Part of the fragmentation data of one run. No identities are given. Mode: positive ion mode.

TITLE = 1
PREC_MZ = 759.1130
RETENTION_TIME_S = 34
m/z	intensité
121.0639	241
122.0664	45
138.0902	281
139.0958	38
333.9502	22
393.9761	26
413.9775	32
477.9905	21
540.0016	64
558.0108	22
622.0275	1000
623.0249	105
624.0420	23

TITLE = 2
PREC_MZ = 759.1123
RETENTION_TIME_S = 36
m/z	intensité
121.0638	280
122.0699	32
138.0907	411
139.0956	58
287.9429	20
351.9594	24
477.9911	31
540.0054	65
558.0213	62
622.0293	1000
623.0331	163

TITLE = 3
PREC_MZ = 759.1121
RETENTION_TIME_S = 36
m/z	intensité
121.0649	188
138.0901	425
139.0929	35
393.9748	26
540.0099	44
622.0317	1000
623.0323	177
624.0522	28

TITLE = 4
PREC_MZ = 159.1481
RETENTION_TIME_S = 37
m/z	intensité
78.9954	44
86.0612	122
86.0969	136
98.0571	46
103.1195	69
106.9908	94
111.9691	40
113.9615	78
116.0729	57
125.0031	193
128.0623	69
128.9497	99
129.0718	94
130.9286	46
131.0734	52
134.9879	63
141.0557	50
142.0826	48
142.1232	193
146.9663	67
159.1485	1000

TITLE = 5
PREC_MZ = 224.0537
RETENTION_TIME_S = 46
m/z	intensité
81.0701	67
116.0468	67
133.0476	50
133.0823	57
134.0614	88
141.9610	43
149.1346	62
152.9914	43
159.9782	97
162.0557	1000
163.0651	86
166.9826	45
171.9534	55
178.1248	52
184.9720	88
188.1262	107
191.0480	64
200.9728	38
201.9731	64
203.0217	40
206.0386	88
207.0456	95
208.0985	97
209.0841	95
209.1034	90

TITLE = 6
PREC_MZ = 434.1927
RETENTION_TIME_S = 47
m/z	intensité
112.1133	81
127.0894	100
156.0479	75
163.1602	169
169.0962	94
171.0753	78
173.0754	131
199.1693	84
215.1906	100
232.1055	78
235.2478	122
240.1376	84
240.1669	112
248.1019	94
254.0689	88
258.1999	84
266.1048	112
286.1157	94
288.9363	162
289.1789	91
317.0112	81
323.1616	159
347.1644	116
377.4538	119
403.3344	103
416.1127	103
417.1536	91
434.1874	1000

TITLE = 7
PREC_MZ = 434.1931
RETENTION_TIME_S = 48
m/z	intensité
133.0983	85
147.1166	97
151.0882	94
154.9466	100
161.0374	71
169.0926	85
198.1587	80
200.1421	80
235.2059	74
240.1723	74
246.9875	80
248.9517	88
249.0717	66
254.9630	63
257.2066	137
272.1430	74
283.1383	97
289.1787	148
290.9308	80
296.1094	68
304.1181	151
308.2108	77
309.2116	68
354.1058	117
380.2332	74
405.1708	80
409.9671	74
434.1890	1000

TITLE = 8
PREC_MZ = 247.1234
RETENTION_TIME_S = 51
m/z	intensité
84.0812	658
118.0859	605
126.0323	763
130.0704	526
141.0925	1000
156.0706	868
214.0334	921
218.1370	631
220.9067	605
221.0336	552
229.1425	1000
229.2449	684
230.0927	474

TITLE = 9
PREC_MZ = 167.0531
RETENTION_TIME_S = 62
m/z	intensité
84.9587	26
103.0526	33
107.0480	23
120.0800	1000
121.0831	135
131.0475	50
149.0619	33

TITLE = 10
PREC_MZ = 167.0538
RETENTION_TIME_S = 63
m/z	intensité
103.0546	30
120.0810	1000
121.0837	132
131.0508	39
143.9987	31
162.0047	32
167.0567	80

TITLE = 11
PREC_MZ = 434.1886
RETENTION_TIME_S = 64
m/z	intensité
98.0940	19
112.0384	24
135.9880	17
151.0869	19
159.0599	31
169.0972	88
177.1698	22
201.0697	35
217.0971	19
238.1580	22
240.1677	24
249.0744	28
249.1445	19
257.2004	30
260.1074	17
266.1007	32
306.1287	17
323.1546	52
324.1689	53
325.1340	17
326.2204	19
333.1372	20
342.1597	25
373.2309	20
374.1652	22
392.1827	27
416.1837	46
434.1898	1000

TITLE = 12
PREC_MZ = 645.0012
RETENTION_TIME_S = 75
m/z	intensité
243.0817	422
304.0580	437
396.0286	375
407.8978	281
452.8441	344
503.8663	297
515.0060	375
540.9939	312
569.9105	547
587.0849	328
589.1556	328
597.8732	344
620.0651	281
623.7964	562
626.7569	250
643.2355	1000

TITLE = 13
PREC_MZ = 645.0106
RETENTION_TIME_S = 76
m/z	intensité
185.0385	218
196.0324	163
248.9627	231
319.1606	238
357.0771	170
363.8134	136
379.0786	204
449.8938	259
464.0817	129
472.5310	177
478.4714	197
484.8696	156
484.9329	177
502.0687	129
551.1751	143
554.9557	163
569.5825	177
582.1124	191
618.0048	116
620.8800	136
642.8013	170
643.2422	367
645.0062	1000

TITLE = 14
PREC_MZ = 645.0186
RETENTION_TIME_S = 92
m/z	intensité
107.9674	586
200.8890	537
270.9398	512
338.0534	732
339.1451	561
376.4057	1000
430.8478	683
447.1964	537
462.8405	390
464.1842	415
476.1612	512
486.9127	390
520.7192	415
524.1936	415
539.6309	488
552.8326	634
556.8610	390
560.2484	439
581.9291	463
627.1094	415
627.1448	561
634.2133	659
642.0773	634
642.2357	659
643.2543	659

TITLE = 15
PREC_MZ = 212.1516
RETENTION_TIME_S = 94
m/z	intensité
84.9572	124
89.0566	51
127.0744	42
133.0865	189
143.9962	62
161.0497	62
165.0104	69
177.1084	100
179.0003	49
180.2097	89
184.0778	47
193.0875	44
194.0828	84
195.1210	1000
212.1525	73

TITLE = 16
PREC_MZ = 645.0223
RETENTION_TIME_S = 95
m/z	intensité
253.1381	322
264.9891	305
299.1359	390
332.9411	475
347.8661	305
369.8255	576
382.8823	559
418.2440	525
423.1378	525
438.7799	475
446.8355	407
457.6862	441
470.8145	475
471.2193	627
477.9379	559
528.6205	407
554.7286	305
565.3892	407
582.7181	475
583.8129	288
605.1752	390
609.0508	390
641.0787	390
643.2397	1000

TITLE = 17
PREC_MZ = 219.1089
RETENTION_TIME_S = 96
m/z	intensité
124.0768	139
133.0146	187
134.9603	86
149.0005	177
173.1274	182
175.9854	128
177.0189	86
178.9431	112
179.1038	160
184.0959	91
195.0194	150
209.0080	171
209.0676	118
212.9483	144
213.9525	230
217.1028	1000
219.1098	428

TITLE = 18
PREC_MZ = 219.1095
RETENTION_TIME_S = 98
m/z	intensité
86.0982	266
96.0933	229
116.9955	193
165.0933	303
193.9500	229
194.9440	220
194.9854	321
217.1046	1000
219.1068	835

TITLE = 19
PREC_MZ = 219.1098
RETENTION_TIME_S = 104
m/z	intensité
119.0589	344
121.0630	256
143.9958	233
162.1153	278
174.9869	322
189.0250	244
196.9375	322
199.0579	289
217.1027	1000
217.1333	322

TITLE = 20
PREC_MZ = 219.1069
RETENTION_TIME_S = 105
m/z	intensité
95.0891	142
145.0354	160
149.0984	124
175.0824	243
175.1151	195
189.0050	101
189.0467	124
197.0094	172
201.1600	266
214.9264	172
217.1062	1000

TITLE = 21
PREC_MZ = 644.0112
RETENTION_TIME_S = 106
m/z	intensité
217.0839	72
259.0338	51
404.9519	78
408.8301	78
420.9479	72
440.8607	69
521.8276	66
545.1081	54
574.8511	75
576.9916	51
577.3113	126
578.4597	78
584.3013	87
593.9314	66
597.0383	75
600.8853	105
625.0739	63
641.0106	63
644.0060	1000

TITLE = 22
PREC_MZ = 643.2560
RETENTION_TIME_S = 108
m/z	intensité
145.0465	638
204.9571	362
211.7889	1000
272.9757	489
274.0583	553
286.0635	383
311.2201	681
383.1425	383
399.0380	724
406.9677	468
427.1378	617
431.8995	447
465.8323	447
466.8233	447
483.0210	489
496.9907	468
506.7141	383
512.9405	553
525.1517	447
532.6043	724
548.1444	468
583.0880	596
583.2300	596
595.7469	468
599.2923	383
608.2336	426
636.6933	383
641.2264	468

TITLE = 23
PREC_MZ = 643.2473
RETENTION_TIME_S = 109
m/z	intensité
177.0596	241
220.0176	159
224.1022	141
262.0220	118
393.0225	253
412.7684	147
415.0240	182
431.1030	100
472.9730	124
486.1889	124
498.6876	94
500.8387	94
532.9475	106
537.9625	224
583.2110	106
599.0187	94
599.1663	129
609.0264	188
616.1171	153
640.1127	194
640.1865	94
641.4345	235
643.2389	1000

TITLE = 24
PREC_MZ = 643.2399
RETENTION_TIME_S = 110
m/z	intensité
232.0973	269
239.9449	507
303.0991	478
317.1241	537
328.0564	239
332.9280	299
337.2711	269
363.1234	313
392.0746	254
471.2112	418
499.7742	448
523.0883	433
534.7540	418
544.6337	254
547.3944	239
578.9995	239
583.2197	239
587.1008	463
590.5164	358
600.0344	418
622.8260	299
643.2448	1000

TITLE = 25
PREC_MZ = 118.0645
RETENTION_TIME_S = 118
m/z	intensité
76.9250	88
96.0615	107
105.9903	102
118.0666	1000

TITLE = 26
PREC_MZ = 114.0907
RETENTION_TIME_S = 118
m/z	intensité
79.0514	87
90.9474	441
96.0789	46
100.9410	66
108.9578	77
114.0894	1000

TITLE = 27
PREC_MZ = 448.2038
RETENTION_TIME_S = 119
m/z	intensité
118.0641	79
136.0870	74
159.0597	79
165.0090	74
165.1045	93
192.9805	65
198.1099	120
206.1038	74
207.2125	74
215.0832	153
216.1281	95
233.0584	68
245.1217	120
249.1416	71
249.1719	65
250.0376	98
270.0346	114
289.1631	84
328.1959	65
350.1254	112
374.1671	65
399.1854	98
405.8670	79
406.1983	74
410.1716	76
430.1058	68
431.9264	87
448.2017	1000

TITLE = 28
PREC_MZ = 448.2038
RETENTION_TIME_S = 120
m/z	intensité
127.0877	110
129.0546	80
147.0555	98
150.0626	104
159.0567	77
188.0916	92
199.8766	107
200.0823	74
215.0822	122
227.0141	107
227.0838	71
231.1203	77
246.1376	89
248.0938	89
249.0568	71
263.1825	71
269.1715	98
279.0678	185
280.0619	110
289.1707	92
296.1496	83
305.1186	104
393.1807	95
409.0522	107
445.2938	83
446.0386	89
446.1155	74
448.2048	1000

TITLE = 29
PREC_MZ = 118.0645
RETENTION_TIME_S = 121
m/z	intensité
91.0524	38
104.0371	49
118.0651	1000

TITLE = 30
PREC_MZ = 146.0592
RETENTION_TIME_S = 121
m/z	intensité
91.0532	59
117.0576	59
118.0652	676
122.0203	140
124.0105	99
127.0493	92
129.1047	102
146.0583	1000

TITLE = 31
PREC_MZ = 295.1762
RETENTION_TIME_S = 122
m/z	intensité
112.0940	43
120.0809	54
121.1013	50
130.1024	36
134.9941	39
151.0797	36
155.1015	37
162.0922	39
166.0933	50
173.0952	52
197.0355	43
212.0692	41
218.1125	51
219.1156	45
234.1161	56
235.1395	36
244.9754	47
256.1786	40
261.9954	39
274.7878	47
275.1264	40
275.1569	78
277.1649	190
278.1207	48
289.0950	36
293.0607	39
293.1306	43
295.1751	1000

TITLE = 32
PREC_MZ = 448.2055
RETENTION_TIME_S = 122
m/z	intensité
140.0710	87
141.0662	70
146.0505	65
151.0900	94
176.0843	87
187.1031	75
187.1478	58
188.0333	63
205.0515	97
205.0932	145
220.0444	94
231.0465	58
266.1004	58
272.9766	87
289.1723	89
294.0575	77
298.0660	80
320.1695	63
325.1506	60
360.1048	75
364.1797	65
374.1736	60
410.2167	65
420.2061	75
428.1719	75
430.3476	77
446.2445	75
448.2080	1000

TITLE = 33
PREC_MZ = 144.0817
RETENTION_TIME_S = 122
m/z	intensité
84.9562	46
102.9706	49
122.0190	242
124.9905	54
125.9879	73
142.0360	109
144.0808	1000

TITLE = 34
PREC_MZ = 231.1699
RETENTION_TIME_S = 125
m/z	intensité
84.0725	66
86.0949	1000
87.1015	70
116.0653	134
132.1006	340
134.0279	44
138.0925	73
153.0269	83
156.0103	73
169.0847	53
174.0139	44
185.1629	352
186.1109	61
186.1682	80
189.1129	58
200.0557	49
206.9471	39
213.0355	66
227.9761	87
231.1710	968

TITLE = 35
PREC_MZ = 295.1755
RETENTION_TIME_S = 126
m/z	intensité
86.0925	40
87.0925	36
112.0860	39
113.0691	34
115.0569	57
121.0573	55
136.0640	73
179.0856	58
185.1286	52
200.1375	36
206.1193	57
215.0989	33
218.1171	130
223.9812	40
249.0667	33
259.1604	49
261.1031	36
261.9624	46
267.0888	45
274.9273	48
276.1598	37
277.1477	39
277.1706	85
278.1389	45
283.0280	40
290.0531	37
293.0872	36
295.1750	1000

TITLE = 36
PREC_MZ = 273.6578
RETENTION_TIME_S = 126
m/z	intensité
109.0646	425
116.0730	479
122.0991	452
141.0168	274
144.1207	329
151.9491	452
158.9214	288
168.1091	493
181.0982	397
185.0506	301
186.1363	411
187.0474	411
191.0392	274
203.0246	397
203.1413	466
215.2166	384
219.1188	384
225.0618	260
228.0705	343
231.0856	1000
237.1238	329
244.2671	315
246.0904	397
248.1186	562
250.1448	425
257.1389	315
269.9709	589
272.1536	356

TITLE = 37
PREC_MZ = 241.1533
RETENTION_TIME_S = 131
m/z	intensité
89.0590	1000
90.0617	482
107.0683	75
111.1119	75
116.0730	89
121.0629	45
129.0672	41
131.0828	52
133.0874	141
134.0888	309
136.0879	57
153.0973	52
160.0292	84
162.0593	77
178.1097	105
179.0019	41
196.1215	52
223.0634	48

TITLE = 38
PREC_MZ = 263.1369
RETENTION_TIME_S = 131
m/z	intensité
115.0542	31
159.0882	20
167.1090	22
170.0592	23
175.1228	21
193.0507	27
194.9948	25
199.1181	22
205.0913	36
228.0601	23
233.8684	36
238.0081	34
257.0402	21
257.9428	40
259.1426	22
261.1307	1000
263.1389	483

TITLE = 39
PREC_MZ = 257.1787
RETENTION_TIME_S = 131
m/z	intensité
89.0588	238
133.0851	203
151.0972	20
177.1140	32
195.1223	23
239.1486	1000
240.1511	109
241.1522	25

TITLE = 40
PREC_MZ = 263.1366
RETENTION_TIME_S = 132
m/z	intensité
86.0977	45
97.0814	22
117.9354	22
146.1656	22
208.1570	20
245.0827	39
261.1315	1000
263.1350	375

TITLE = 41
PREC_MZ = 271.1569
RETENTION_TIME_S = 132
m/z	intensité
87.0437	34
89.0596	188
103.0380	193
119.0697	39
121.0854	44
131.0686	123
133.0838	134
134.0892	30
147.0624	68
151.0990	27
165.0812	22
191.0916	23
195.1270	22
207.1222	292
208.1244	57
209.1047	20
235.1170	162
236.1256	36
239.1515	28
253.1281	1000
254.1251	60
255.1315	31
258.1207	21

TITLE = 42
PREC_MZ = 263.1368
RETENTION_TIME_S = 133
m/z	intensité
85.0280	33
97.0295	26
120.0794	23
122.0734	35
131.0832	46
145.0742	39
148.0965	40
150.0624	23
159.0928	24
188.0696	28
190.0504	27
198.9611	39
202.7798	28
206.0375	23
217.1206	21
218.0927	21
222.1019	35
235.1193	24
243.0985	22
245.0948	72
246.0859	26
260.1267	22
261.1302	1000
263.1366	285

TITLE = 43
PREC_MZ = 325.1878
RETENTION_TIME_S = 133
m/z	intensité
88.0740	46
88.1016	52
110.0578	52
113.0678	52
125.0992	54
134.0989	54
166.0897	57
170.0255	47
181.0477	47
189.0443	51
189.0973	78
205.0133	52
207.0547	164
208.1208	78
233.1502	54
236.1304	56
241.0391	59
248.1266	164
263.0894	51
263.1395	62
277.0966	282
277.1542	51
292.1443	51
306.1646	51
308.1536	51
323.1006	57
323.1770	101
325.1852	1000

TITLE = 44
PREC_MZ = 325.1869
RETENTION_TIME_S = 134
m/z	intensité
113.0696	79
127.0855	22
134.9984	31
137.0586	116
163.0637	35
175.1320	24
189.0473	30
196.0648	22
211.0346	26
233.0706	36
236.1207	28
248.1262	44
249.1306	38
252.0867	25
265.1555	24
274.1789	22
277.0952	161
281.2909	24
295.1081	28
303.0827	22
303.9918	52
305.1513	22
306.1681	26
307.1707	39
308.1802	30
322.2245	23
323.1434	30
325.1866	1000

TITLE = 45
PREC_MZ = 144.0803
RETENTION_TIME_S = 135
m/z	intensité
115.0498	30
116.0343	37
116.9742	34
118.0633	33
125.0947	31
128.0545	40
144.0794	1000

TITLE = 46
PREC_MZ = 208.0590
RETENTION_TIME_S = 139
m/z	intensité
93.0089	25
134.0581	75
136.0741	23
144.0468	69
147.0269	30
151.0776	35
162.0543	1000
163.0580	122
190.0501	312
191.0386	29
208.0597	226

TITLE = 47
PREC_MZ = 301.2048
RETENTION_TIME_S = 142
m/z	intensité
89.0589	212
133.0852	243
177.1118	124
195.1216	29
239.1498	24
283.1751	1000
284.1779	144
285.1798	23

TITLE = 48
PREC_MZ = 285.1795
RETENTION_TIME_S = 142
m/z	intensité
87.0426	28
89.0591	955
90.0624	218
107.0740	38
130.0882	31
132.0441	28
133.0604	26
133.0862	1000
134.0886	280
135.0894	31
152.1022	36
154.1692	28
155.0813	30
170.0478	26
177.1132	375
178.0727	38
178.1140	70
180.1228	39
188.8653	30
195.1241	127
238.1393	27
239.1450	86
240.1457	56
244.9387	34
251.1156	38
266.1400	48
283.1747	504
285.1782	103

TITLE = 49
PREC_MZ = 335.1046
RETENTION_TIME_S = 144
m/z	intensité
120.0769	50
145.0179	107
164.0715	100
187.1161	70
189.0401	74
192.0654	50
207.0200	50
207.0501	204
225.0675	63
234.1238	130
244.1345	69
244.1725	63
252.1405	67
260.0934	50
261.0373	52
265.1019	152
269.0337	57
270.1242	109
275.1208	161
289.1336	61
315.1244	50
316.1323	59
317.0792	50
319.2801	56
330.1503	63
332.2189	69
333.1137	626
335.1032	1000

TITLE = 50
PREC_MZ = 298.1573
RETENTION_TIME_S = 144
m/z	intensité
87.0428	22
89.0587	374
103.0386	166
131.0694	35
133.0849	337
147.0633	27
163.0981	30
175.0952	23
177.1114	91
195.1204	46
239.1461	36
251.1489	35
283.1748	1000

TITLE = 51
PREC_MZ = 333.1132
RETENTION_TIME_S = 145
m/z	intensité
84.0440	79
107.0875	82
122.0976	69
150.0664	77
155.0385	67
163.0647	72
175.1042	67
186.0562	77
199.0739	77
203.0489	67
205.0936	72
208.0500	72
217.1368	97
227.1957	77
239.0724	74
271.1148	77
275.1078	131
277.0938	67
287.1052	67
288.8347	131
298.0998	69
299.1984	74
300.1222	79
300.1727	82
319.6548	92
324.6740	84
331.0471	77
333.1152	1000

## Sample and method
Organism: Homo sapiens
Instrument: maXis
Study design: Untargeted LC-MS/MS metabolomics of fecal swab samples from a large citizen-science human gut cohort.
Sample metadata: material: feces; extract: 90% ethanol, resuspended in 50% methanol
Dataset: AmericanGut3K dataset
Tags: Fecal
Repository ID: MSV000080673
